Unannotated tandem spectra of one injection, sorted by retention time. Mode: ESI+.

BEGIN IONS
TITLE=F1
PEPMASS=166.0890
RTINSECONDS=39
121.0835 5
120.0821 81
119.0738 5
105.0453 17
104.0577 7
103.0552 100
95.0501 8
94.0725 3
93.0719 5
91.0544 10
79.0535 8
78.0457 4
77.0397 12
END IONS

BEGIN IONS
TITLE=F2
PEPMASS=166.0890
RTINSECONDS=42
121.0844 8
120.0819 95
119.0718 3
118.0669 5
105.0473 14
104.0687 3
103.0550 100
95.0490 5
93.0692 6
91.0562 17
77.0388 10
END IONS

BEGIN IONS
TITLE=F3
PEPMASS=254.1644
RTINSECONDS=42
196.1147 13
195.1101 100
194.1368 4
167.1182 22
138.1259 4
130.0818 4
125.0725 10
122.0994 5
111.0745 5
98.0581 10
END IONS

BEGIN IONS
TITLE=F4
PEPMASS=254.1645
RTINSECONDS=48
196.1149 17
195.1133 100
194.1284 6
168.1149 9
167.1186 14
165.0794 3
153.0671 4
126.0797 3
100.0704 4
98.0628 6
END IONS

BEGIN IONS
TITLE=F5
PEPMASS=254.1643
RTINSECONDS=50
220.0952 4
213.1350 4
197.1160 11
196.1151 13
195.1131 100
194.1313 5
193.0974 5
167.1163 36
167.0586 6
166.1317 6
152.1032 3
150.0898 5
149.1153 6
142.9769 4
126.0789 5
125.0706 26
122.1031 4
98.0605 8
86.0620 6
70.0662 6
END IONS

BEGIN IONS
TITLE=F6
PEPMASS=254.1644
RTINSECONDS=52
238.1718 6
227.1864 6
216.9389 5
197.1176 5
196.1123 27
195.1127 100
194.1239 16
193.0936 9
168.1230 15
167.1191 49
165.1037 7
154.0717 6
150.0663 10
125.0707 6
122.0917 15
99.0718 6
98.0594 28
83.0642 4
70.0686 10
END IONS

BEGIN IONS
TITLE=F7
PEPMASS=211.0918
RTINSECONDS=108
197.0540 8
196.0645 82
194.1176 10
184.0931 7
183.0932 43
182.0872 16
181.0737 14
171.0615 12
169.0778 15
168.0676 100
167.0753 9
162.1161 9
162.0066 6
156.0909 7
155.1527 8
141.0630 7
137.1019 6
110.0747 18
105.0399 10
95.0599 11
86.0976 8
END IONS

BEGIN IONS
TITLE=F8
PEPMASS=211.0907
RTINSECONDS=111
211.0871 100
209.0698 3
197.0640 13
196.0631 29
192.0678 3
184.0946 8
183.0900 38
182.0854 10
181.0681 5
170.0791 3
169.0707 17
168.0688 76
166.0592 3
156.0828 5
147.1064 4
146.0570 3
129.0728 4
110.0728 6
93.0448 3
83.0615 3
71.0752 3
70.0687 4
END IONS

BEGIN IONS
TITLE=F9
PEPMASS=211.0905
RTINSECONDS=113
197.0670 9
196.0647 50
193.0785 4
184.0930 8
183.0906 29
182.0853 4
181.0774 5
169.0686 13
168.0688 100
110.0695 4
END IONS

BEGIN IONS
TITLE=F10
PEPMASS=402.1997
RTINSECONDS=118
356.1503 6
338.1172 5
287.1317 7
271.1075 5
265.1690 7
259.1479 5
258.1481 8
257.1660 6
254.0885 7
244.1299 5
241.1254 11
240.1232 6
235.1089 8
229.1647 5
226.1403 7
217.0796 7
215.1400 11
199.0730 6
188.0818 7
187.0679 42
186.0210 6
171.0861 7
170.0788 5
161.0746 5
159.0750 100
153.1108 5
132.0446 7
131.0577 8
125.9857 6
117.0780 5
116.0690 6
114.0497 6
96.0814 6
86.0915 5
72.0834 10
70.0686 5
END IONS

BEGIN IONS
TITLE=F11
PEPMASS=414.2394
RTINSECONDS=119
245.1347 8
244.1297 100
227.1029 11
214.1252 7
213.1247 33
198.1242 3
147.0768 44
143.1168 7
130.0494 9
70.0660 8
END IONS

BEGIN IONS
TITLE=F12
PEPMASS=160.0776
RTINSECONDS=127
160.0779 100
145.0498 7
144.0340 5
132.0815 11
130.0676 9
118.0665 13
117.0547 16
103.0506 8
91.0577 6
77.0468 9
END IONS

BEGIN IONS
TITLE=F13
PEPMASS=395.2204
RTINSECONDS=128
363.1879 16
339.2045 14
336.1872 10
328.1453 29
322.1724 14
285.1380 8
267.1386 13
266.1257 100
250.1020 10
249.1053 31
245.1179 10
244.1687 19
238.1231 9
235.1146 13
221.1730 9
221.1104 9
219.0945 9
217.1163 34
208.1036 14
207.1212 8
206.1497 8
199.0970 11
195.1186 11
193.9896 11
185.1186 9
181.0995 14
179.0810 10
176.0776 9
168.0903 20
155.0924 41
141.1028 8
129.0955 9
111.0682 8
110.0700 43
107.0614 9
70.0662 17
END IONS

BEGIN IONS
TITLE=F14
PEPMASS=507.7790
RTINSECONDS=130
491.2422 19
474.2125 24
473.2278 9
446.2128 9
364.1844 9
363.1803 26
346.1518 26
345.1660 22
337.1954 6
328.6862 7
328.1783 10
327.1535 6
318.1600 18
315.1699 10
314.1700 54
300.1472 12
296.1580 10
287.1758 6
272.1378 13
266.1228 34
249.0989 7
238.1239 10
237.1147 12
235.1241 10
226.1218 14
223.1207 9
218.1268 7
217.1197 100
213.1231 11
208.1101 7
199.1133 10
191.0825 10
181.0937 9
180.1183 10
155.0921 17
110.0753 11
END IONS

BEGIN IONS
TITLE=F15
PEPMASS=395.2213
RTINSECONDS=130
363.1676 21
322.1764 16
317.1698 12
316.1717 14
299.1689 13
276.1479 14
275.1110 13
267.1286 23
266.1230 100
264.1197 13
258.0875 15
252.1423 12
249.0992 43
245.1132 14
244.1641 12
238.1232 16
217.1227 80
211.1371 12
207.1026 11
204.0797 25
203.0865 12
202.1132 13
187.1098 13
182.0944 13
176.1082 11
168.0986 16
167.1166 11
156.0932 25
155.0864 46
138.0589 11
130.0531 15
129.0665 14
123.0560 22
110.0712 93
86.0977 22
70.0635 20
END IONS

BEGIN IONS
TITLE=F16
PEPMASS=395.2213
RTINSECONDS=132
363.1721 29
358.1750 10
341.2075 11
334.1843 12
328.1434 20
327.1687 12
322.1759 14
314.1684 21
302.1581 11
296.1667 13
293.1579 10
273.1480 10
267.1207 20
266.1268 61
252.1422 12
249.0970 86
245.1294 26
239.1200 10
235.1087 18
234.1295 16
232.1128 10
221.1008 21
220.1206 9
217.1216 51
199.1005 20
177.0992 9
176.0828 16
156.0982 10
155.0943 81
139.0491 9
136.0815 10
125.0720 10
120.0747 12
110.0709 100
83.0611 10
70.0665 33
END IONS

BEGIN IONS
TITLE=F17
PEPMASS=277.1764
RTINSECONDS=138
265.2010 6
264.2041 7
245.1294 4
244.1319 12
229.1413 5
228.1088 12
227.1035 19
217.0803 4
212.1476 7
211.1451 35
199.1204 5
197.1299 5
195.1009 5
194.1336 13
184.1557 13
183.1484 100
171.1116 5
170.1335 8
169.1337 66
167.1535 4
159.0914 4
152.1271 5
147.0782 20
142.1136 6
137.0722 14
130.0520 35
127.0543 4
122.0822 5
120.0905 4
115.0893 10
101.0692 5
98.0589 13
86.0956 15
84.0446 18
71.0699 16
70.0680 17
END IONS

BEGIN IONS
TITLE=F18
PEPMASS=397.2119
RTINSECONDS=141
363.1780 4
324.1202 5
320.2077 7
317.1357 6
302.1527 6
269.1599 6
268.1291 5
266.1204 11
249.0951 7
230.1554 8
229.1525 100
228.1486 4
221.0991 5
217.1229 6
211.1376 6
209.0931 6
208.1587 5
204.0853 5
203.0955 4
199.0916 6
192.0889 4
183.1497 9
182.0787 4
173.0848 6
171.1075 5
170.0582 5
160.0736 4
156.0819 6
143.1171 5
141.0706 4
127.0902 4
111.0547 4
110.0655 5
84.0403 5
74.0282 5
70.0640 14
END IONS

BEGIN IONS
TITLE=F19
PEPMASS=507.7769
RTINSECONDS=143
492.2223 14
491.2502 19
475.2128 29
474.2018 23
473.2223 17
455.2177 15
447.2674 14
445.2214 14
392.1689 15
364.1806 16
363.1772 29
339.2028 16
328.6875 14
328.1769 25
315.1778 44
314.1708 83
302.1599 29
300.1349 15
266.1306 37
255.1165 21
249.1053 14
245.1199 19
237.1248 14
235.1236 15
230.1169 17
223.1170 27
220.0958 18
218.1133 14
217.1179 100
216.1267 14
208.1088 32
203.1047 14
191.0807 34
155.0943 30
153.0913 13
110.0682 22
END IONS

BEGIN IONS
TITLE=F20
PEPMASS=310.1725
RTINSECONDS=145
307.1700 7
301.1329 8
300.1641 11
271.1713 7
268.1465 6
245.1462 8
244.1664 100
235.1230 8
226.1528 26
225.1166 7
219.0945 11
217.1333 61
211.0872 8
187.1272 7
183.1384 11
182.0919 7
181.1339 6
179.0725 10
176.0744 7
158.0961 8
156.0671 7
147.1082 58
140.0807 7
131.0946 8
130.0834 11
129.1044 27
122.9923 8
120.0807 36
112.1185 8
106.0483 6
102.1082 6
93.0696 7
84.0796 10
71.0699 7
70.0664 40
70.0048 6
END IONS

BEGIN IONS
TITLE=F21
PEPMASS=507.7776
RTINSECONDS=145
476.2638 13
474.2105 42
473.2222 13
448.2410 13
446.2140 16
443.2112 16
431.2407 13
363.1805 37
346.1608 27
345.1621 22
328.1642 35
314.1712 75
300.1270 14
284.1809 12
283.0968 14
277.1020 13
266.1238 30
263.1397 15
249.1051 13
245.1001 23
237.1180 22
235.1211 12
233.1043 14
232.1128 12
229.1509 12
218.1204 16
217.1181 100
208.1033 18
199.1006 25
191.0796 16
181.0979 29
156.0830 15
155.0939 20
110.0718 18
86.0977 16
70.0686 15
END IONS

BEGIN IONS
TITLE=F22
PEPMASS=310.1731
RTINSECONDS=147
301.1728 5
300.1744 39
299.8530 5
294.1631 5
285.1598 5
263.1422 16
245.1603 15
244.1660 100
229.0933 5
227.1325 9
226.1566 30
219.1290 5
218.1368 6
217.1358 60
210.1275 5
209.1200 5
197.1271 6
181.1340 14
173.1102 7
170.1210 5
153.1050 8
152.0709 6
151.0913 9
148.1238 9
147.1137 70
132.0930 5
131.0891 6
130.0872 23
129.1043 15
125.0722 8
120.0826 56
104.0538 22
102.0568 6
85.0854 6
84.0779 5
70.0660 27
END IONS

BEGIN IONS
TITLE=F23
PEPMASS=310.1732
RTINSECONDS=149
300.1702 11
259.1125 3
246.1659 5
244.1680 100
227.1402 4
226.1552 16
217.1351 38
210.1288 5
209.1255 9
199.1097 3
153.1021 4
147.1138 19
135.0871 3
130.0847 17
129.1019 5
121.0921 4
120.0821 33
115.0870 3
104.0566 12
84.0800 20
70.0671 22
END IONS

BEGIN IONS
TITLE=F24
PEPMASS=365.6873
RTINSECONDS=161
339.1859 10
331.0420 8
319.2507 15
308.1430 10
277.0704 8
268.1155 10
257.0889 12
245.1677 32
244.1663 95
243.0863 22
234.0982 8
226.1485 16
217.1352 27
215.0848 12
213.1263 14
209.1348 14
202.1068 8
201.1294 9
187.1012 12
181.0912 10
167.0809 100
148.1134 12
147.1098 16
136.0147 9
130.0896 14
129.1028 14
122.0612 13
121.0353 13
120.0906 24
112.0848 16
84.0463 10
71.0679 17
70.0688 14
68.0511 10
END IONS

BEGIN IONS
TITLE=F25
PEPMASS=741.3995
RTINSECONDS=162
741.4033 75
682.3335 11
654.8130 11
594.3257 21
513.2844 33
512.2947 71
490.2871 11
485.2936 23
484.2925 72
480.2403 20
399.1966 27
371.2063 12
366.2243 15
365.2161 48
360.2136 11
338.2253 39
337.2225 76
326.2008 12
302.1491 18
285.1921 16
284.1346 26
253.1252 11
245.1240 14
240.1701 14
231.1155 12
230.1136 100
217.1302 38
213.0862 21
212.1127 11
211.1492 15
188.1488 21
183.1499 22
178.0506 11
155.0823 53
133.0577 12
70.0688 11
END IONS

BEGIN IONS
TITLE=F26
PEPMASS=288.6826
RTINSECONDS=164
271.1923 6
251.1635 7
241.0334 7
234.1467 7
224.1667 6
223.1547 100
222.9215 4
217.1272 5
206.1322 8
188.1399 8
184.1486 7
183.0777 8
178.1332 84
164.0819 5
161.1074 6
160.0655 8
149.1078 9
138.0663 6
130.0676 9
127.9827 9
120.0485 9
116.0736 18
111.0723 15
110.0730 68
94.0559 8
70.0671 15
69.0747 7
END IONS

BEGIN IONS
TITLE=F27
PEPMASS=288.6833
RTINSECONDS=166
287.1816 6
263.1287 6
251.1499 17
245.1071 4
235.1617 6
231.1424 7
224.1552 17
223.1569 53
220.1331 4
215.0188 9
206.1288 22
197.1893 8
183.1464 4
180.1570 5
179.1319 6
178.1343 62
175.0607 4
162.0389 7
161.1072 5
160.1056 6
153.0401 7
138.1261 5
135.0794 8
121.0420 6
116.0722 38
112.0778 6
111.0747 17
110.0719 100
107.0613 5
93.0448 7
86.0975 19
70.0687 18
END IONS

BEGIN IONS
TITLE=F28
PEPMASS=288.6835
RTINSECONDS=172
272.1365 8
269.7026 7
251.1521 46
234.1306 9
233.1519 8
223.1545 85
218.1228 8
217.1168 7
207.9923 9
206.1246 11
200.0721 11
192.1201 6
190.1376 7
183.1501 6
183.0596 9
180.1393 9
179.1399 26
178.1325 64
177.0660 8
175.0602 8
173.1008 8
167.1570 8
166.0629 15
164.1139 7
162.1087 10
152.1421 9
150.0659 7
144.0989 7
139.1312 9
130.0598 7
116.0731 18
111.0724 29
110.0715 100
95.0673 12
93.0507 30
70.0631 25
END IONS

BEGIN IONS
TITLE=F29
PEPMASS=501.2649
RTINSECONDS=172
415.2072 8
408.1847 15
365.2211 12
338.2390 8
337.2199 24
302.1510 6
269.1608 11
261.1246 26
253.1417 6
252.1361 10
245.1241 30
240.1722 17
233.1255 25
231.1187 13
230.1104 100
229.0960 28
217.1332 12
213.0876 23
211.1309 6
205.1343 8
204.1365 8
199.1238 7
184.0732 18
183.1476 42
183.0925 10
172.1116 12
170.0952 6
159.0906 10
156.0883 9
155.0810 33
151.0748 5
136.0752 29
127.0845 9
120.0829 6
117.0598 6
70.0676 20
END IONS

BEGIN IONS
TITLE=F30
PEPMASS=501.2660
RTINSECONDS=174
484.2982 6
476.2531 5
462.2612 3
415.1867 4
408.1988 7
399.2078 6
390.1843 8
365.2155 11
343.1935 4
337.2250 26
330.1957 4
329.1782 17
318.1416 5
302.1553 6
301.1945 6
269.1597 4
262.1303 5
261.1273 18
257.1257 4
252.1361 19
245.1256 12
241.1779 5
240.1755 6
233.1299 22
231.1182 9
230.1141 100
229.1470 9
217.1342 22
213.0838 19
204.1390 5
183.1533 17
155.0814 54
138.1262 4
136.0755 24
120.0805 5
70.0685 8
END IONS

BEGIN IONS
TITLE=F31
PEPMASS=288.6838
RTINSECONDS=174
286.1828 5
285.1917 4
271.1082 4
256.1353 5
252.1577 4
251.1503 42
236.7971 6
229.2762 6
224.1649 12
223.1543 44
206.1313 5
205.1077 5
184.1312 5
183.0689 4
179.1355 6
178.1357 82
177.1076 4
162.1202 5
161.0669 7
159.0752 4
155.0993 9
149.1077 5
137.0721 5
135.0721 6
133.0722 4
123.0559 12
116.0734 12
111.0732 11
110.0713 100
107.0746 6
95.0636 9
93.0449 11
86.0963 6
83.0558 8
70.0687 9
68.0510 4
END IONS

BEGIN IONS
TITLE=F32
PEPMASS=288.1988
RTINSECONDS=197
286.1756 100
271.1710 38
270.1801 81
266.1564 27
256.1453 26
198.0854 45
188.0698 41
186.0561 67
185.0923 31
176.0657 26
175.0739 45
173.0762 24
171.0697 33
160.0733 73
159.1233 28
159.0590 71
146.0570 31
END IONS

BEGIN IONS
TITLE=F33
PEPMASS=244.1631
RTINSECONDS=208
242.1459 29
216.1135 16
213.1069 20
201.1106 26
198.0851 20
186.0558 26
185.0875 41
184.0737 55
176.0739 21
173.0844 19
172.0741 87
160.0760 66
159.0658 86
158.0569 100
END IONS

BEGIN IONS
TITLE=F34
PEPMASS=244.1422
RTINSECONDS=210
242.1587 15
214.0851 9
212.1003 9
200.1105 7
199.1002 9
198.0942 12
197.0728 8
196.0731 17
186.0880 13
185.0835 7
184.0755 10
183.0705 9
177.0819 9
176.0674 23
175.0655 9
173.0761 21
172.0741 49
171.0862 6
162.0550 11
160.0768 19
159.0660 100
158.0595 23
146.0595 9
145.0573 13
144.0381 7
130.0674 13
105.0462 8
94.0681 7
END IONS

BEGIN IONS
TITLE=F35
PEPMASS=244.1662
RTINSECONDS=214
244.1668 100
242.1504 15
213.1163 5
212.1033 11
200.1086 6
198.0851 8
189.0673 6
187.0933 6
186.0830 8
185.0784 15
184.0826 25
183.0115 4
175.0569 9
174.0500 11
172.0742 32
171.0778 5
168.0816 7
161.0747 12
160.0714 15
159.0681 52
158.0613 19
147.0676 9
146.0568 14
131.0286 5
END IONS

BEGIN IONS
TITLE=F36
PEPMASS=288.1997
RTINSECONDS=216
288.2006 100
286.1788 20
271.1974 6
270.1826 37
268.1747 8
266.0631 10
260.1702 7
255.1876 8
240.1337 8
198.0896 27
188.9362 8
188.0771 12
187.0855 9
186.0607 23
185.0405 11
184.0794 25
182.0958 8
177.0737 10
176.0659 10
175.0609 19
172.0775 20
171.0532 9
162.0553 21
160.0752 20
159.0689 32
158.0560 13
148.0667 11
147.0988 7
146.0617 9
END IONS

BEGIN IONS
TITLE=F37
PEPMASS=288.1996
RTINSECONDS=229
288.1981 100
286.1812 36
271.1868 13
270.9664 3
270.1866 70
269.1805 5
268.1714 9
240.1438 11
233.0944 4
210.0941 4
202.0828 10
201.0748 5
200.1059 4
199.0943 8
198.0964 6
188.0698 17
187.0572 5
186.0534 21
185.0879 4
184.0733 28
183.0689 23
176.0625 6
175.0648 20
174.0582 8
172.0799 7
162.0528 12
160.0745 32
159.0677 62
158.0598 5
148.0743 5
147.0678 5
146.0570 7
144.0444 10
130.0675 5
116.0529 5
96.9896 6
END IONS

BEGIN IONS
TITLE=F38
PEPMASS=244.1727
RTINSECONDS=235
244.1692 100
242.1546 11
198.0852 3
186.0893 3
185.0840 10
184.0736 22
175.0591 4
174.0913 3
173.0885 3
172.0762 15
168.0734 2
160.0728 12
159.0674 57
158.0622 4
145.0496 3
END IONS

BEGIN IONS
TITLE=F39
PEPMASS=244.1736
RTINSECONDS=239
244.1704 100
173.0815 3
172.0762 15
160.0731 5
159.0679 56
158.0593 2
130.0652 2
END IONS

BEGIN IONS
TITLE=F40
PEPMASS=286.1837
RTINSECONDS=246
284.1873 11
268.1639 7
254.1559 6
243.8214 7
240.1332 7
228.0999 5
212.1074 11
211.0927 6
202.0861 17
201.0758 15
200.0753 13
199.0941 17
198.0869 51
196.0746 10
188.0742 9
187.0935 13
186.0578 64
185.0872 20
184.0769 35
183.0676 7
176.0689 10
175.0612 100
174.0533 15
173.0739 7
172.0778 24
168.0898 5
162.0539 13
160.0709 16
159.0673 69
158.0600 21
156.0793 10
147.0648 13
146.0572 20
144.0512 7
130.0664 14
116.0497 7
END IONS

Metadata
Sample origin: Pseudomonas aeruginosa
Mass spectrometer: microTOF LC
Extract: ethyl acetate/methanol
Strain: PA14
Genotype: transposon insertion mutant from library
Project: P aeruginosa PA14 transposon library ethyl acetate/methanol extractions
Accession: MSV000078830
